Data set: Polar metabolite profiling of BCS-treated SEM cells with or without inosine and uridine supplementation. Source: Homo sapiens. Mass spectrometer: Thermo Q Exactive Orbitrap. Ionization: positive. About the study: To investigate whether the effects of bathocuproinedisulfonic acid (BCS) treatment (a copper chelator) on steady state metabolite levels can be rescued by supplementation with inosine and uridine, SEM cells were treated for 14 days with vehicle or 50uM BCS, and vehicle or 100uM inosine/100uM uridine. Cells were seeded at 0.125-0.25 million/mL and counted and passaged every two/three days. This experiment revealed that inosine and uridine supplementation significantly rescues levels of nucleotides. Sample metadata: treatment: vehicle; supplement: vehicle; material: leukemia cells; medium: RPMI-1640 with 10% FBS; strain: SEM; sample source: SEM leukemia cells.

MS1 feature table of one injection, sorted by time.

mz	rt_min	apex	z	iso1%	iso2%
273.058	7.24	4.0e5	-	-	-
345.042	7.24	2.1e5	-	-	-
233.027	7.24	1.5e5	-	-	-
194.102	7.24	1.4e5	-	-	-
238.091	7.24	1.2e5	-	-	-
282.082	7.24	1.1e5	-	-	-
206.102	7.24	9.3e4	-	-	-
364.123	7.24	9.2e4	-	-	-
246.061	7.24	9.0e4	-	-	-
354.083	7.25	5.5e5	-	-	-
332.146	7.25	1.4e5	-	-	-
341.028	7.25	1.0e5	-	-	-
570.457	7.25	9.5e4	-	-	-
146.980	7.27	5.8e5	-	-	-
375.198	7.27	1.9e5	-	-	-
190.050	7.27	1.8e5	-	-	-
277.199	7.27	1.5e5	-	-	-
277.102	7.27	1.3e5	-	-	-
428.384	7.27	1.2e5	-	-	-
125.000	7.29	5.0e5	-	-	-
405.100	7.29	2.4e5	-	-	-
343.044	7.29	1.2e5	-	-	-
302.243	7.29	1.1e5	-	-	-
419.080	7.29	9.7e4	-	-	-
315.174	7.29	9.6e4	-	-	-
164.067	7.29	8.3e4	-	-	-
71.073	7.31	1.1e5	-	-	-
288.069	7.31	1.1e5	-	-	-
267.083	7.31	8.0e4	-	-	-
158.096	7.33	1.3e5	-	-	-
506.257	7.33	1.3e5	-	-	-
213.123	7.33	1.1e5	-	-	-
220.101	7.33	8.8e4	-	-	-
444.379	7.35	4.4e5	-	-	-
681.481	7.35	1.4e5	-	-	-
283.175	7.35	1.2e5	-	-	-
371.315	7.35	1.2e5	-	-	-
174.128	7.35	8.9e4	-	-	-
388.253	7.37	7.8e4	-	-	-
294.109	7.39	2.6e5	-	-	-
123.055	7.39	1.2e5	-	-	-
128.107	7.39	1.1e5	-	-	-
537.192	7.39	1.1e5	-	-	-
86.096	7.41	3.0e5	-	-	-
71.073	7.41	2.6e5	-	-	-
676.062	7.41	2.3e5	-	-	-
114.091	7.41	1.9e5	-	-	-
120.044	7.41	1.7e5	-	-	-
230.175	7.41	1.7e5	-	-	-
172.116	7.41	1.3e5	-	-	-
123.092	7.41	1.3e5	-	-	-
202.180	7.41	1.2e5	-	-	-
365.106	7.41	1.1e5	-	-	-
132.059	7.43	5.1e5	-	-	-
402.132	7.43	4.2e5	-	-	-
258.132	7.43	3.9e5	-	-	-
132.080	7.43	2.9e5	-	-	-
176.092	7.43	1.9e5	-	-	-
721.505	7.45	4.0e5	-	-	-
274.092	7.45	3.7e5	-	-	-
150.128	7.45	2.9e5	-	-	-
175.072	7.45	2.5e5	-	-	-
283.109	7.45	2.0e5	-	-	-
152.047	7.45	1.9e5	-	-	-
708.487	7.45	1.3e5	-	-	-
332.095	7.47	4.5e5	-	-	-
98.984	7.47	4.3e5	-	-	-
189.196	7.47	2.7e5	-	-	-
172.152	7.47	2.3e5	-	-	-
208.170	7.47	1.8e5	-	-	-
159.113	7.47	1.7e5	-	-	-
256.263	7.47	1.2e5	-	-	-
394.134	7.49	5.3e5	-	-	-
290.134	7.49	4.6e5	-	-	-
258.087	7.49	4.3e5	-	-	-
499.216	7.49	3.9e5	-	-	-
188.176	7.49	3.8e5	-	-	-
194.118	7.49	3.4e5	-	-	-
565.998	7.49	2.5e5	-	-	-
178.159	7.49	2.4e5	-	-	-
125.071	7.49	1.8e5	-	-	-
284.106	7.50	7.5e5	-	-	-
310.112	7.50	7.0e5	-	-	-
405.208	7.50	4.1e5	-	-	-
430.127	7.50	3.6e5	-	-	-
456.134	7.50	2.5e5	-	-	-
718.057	7.50	2.5e5	-	-	-
164.143	7.50	2.3e5	-	-	-
441.131	7.50	2.3e5	-	-	-
166.062	7.50	2.2e5	-	-	-
446.159	7.50	2.0e5	-	-	-
343.153	7.50	1.9e5	-	-	-
79.228	7.50	1.8e5	-	-	-
296.065	7.50	1.4e5	-	-	-
265.111	7.52	7.7e5	-	-	-
458.122	7.52	4.2e5	-	-	-
132.086	7.52	3.8e5	-	-	-
194.085	7.52	3.4e5	-	-	-
71.073	7.52	3.2e5	-	-	-
722.508	7.52	2.5e5	-	-	-
